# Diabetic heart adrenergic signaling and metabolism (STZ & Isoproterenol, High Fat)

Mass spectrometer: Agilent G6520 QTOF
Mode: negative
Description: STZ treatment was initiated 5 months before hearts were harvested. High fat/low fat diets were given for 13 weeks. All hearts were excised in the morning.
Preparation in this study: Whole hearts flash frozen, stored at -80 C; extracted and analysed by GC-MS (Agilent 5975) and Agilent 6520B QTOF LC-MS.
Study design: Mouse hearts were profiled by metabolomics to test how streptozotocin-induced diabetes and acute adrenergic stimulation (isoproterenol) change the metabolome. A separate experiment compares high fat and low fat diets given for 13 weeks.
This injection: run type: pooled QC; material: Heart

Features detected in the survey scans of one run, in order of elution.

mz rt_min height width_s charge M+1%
312.123 4.51 1.2e3 15 - -
827.491 4.51 8.1e2 6 - -
157.113 4.53 1.5e3 27 - -
355.243 4.53 1.0e3 23 - -
824.512 4.53 9.2e2 43 - -
299.189 4.55 2.9e3 11 - -
271.094 4.55 2.0e3 6 - -
341.061 4.56 3.3e3 41 - -
283.017 4.56 1.5e3 42 - -
822.530 4.56 1.1e3 9 - -
245.967 4.56 8.9e2 52 - -
680.590 4.58 1.0e3 28 - -
367.336 4.60 9.7e2 11 - -
228.071 4.60 8.1e2 8 - -
283.396 4.60 8.1e2 13 - -
269.116 4.61 3.9e3 21 - -
409.290 4.61 2.1e3 17 - -
265.168 4.61 1.8e3 19 - -
291.183 4.61 8.7e2 11 - -
203.984 4.63 1.2e3 58 - -
452.119 4.63 1.0e3 8 - -
302.205 4.63 9.0e2 20 - -
215.118 4.65 3.2e3 12 - -
221.144 4.66 3.7e3 17 - -
793.486 4.66 3.6e3 34 1 52
594.487 4.66 8.9e2 30 - -
777.490 4.68 2.1e3 35 1 67
241.082 4.68 1.4e3 20 - -
249.172 4.68 8.7e2 15 - -
407.274 4.70 1.8e3 20 1 34
885.575 4.70 1.0e3 37 - -
271.098 4.71 1.2e3 13 - -
383.274 4.71 1.1e3 18 - -
481.239 4.71 9.6e2 18 - -
271.211 4.73 1.0e3 9 - -
257.223 4.75 1.6e3 36 - -
385.244 4.75 1.0e3 19 - -
297.138 4.75 9.1e2 7 - -
822.539 4.76 1.1e3 16 - -
922.596 4.76 8.4e2 12 - -
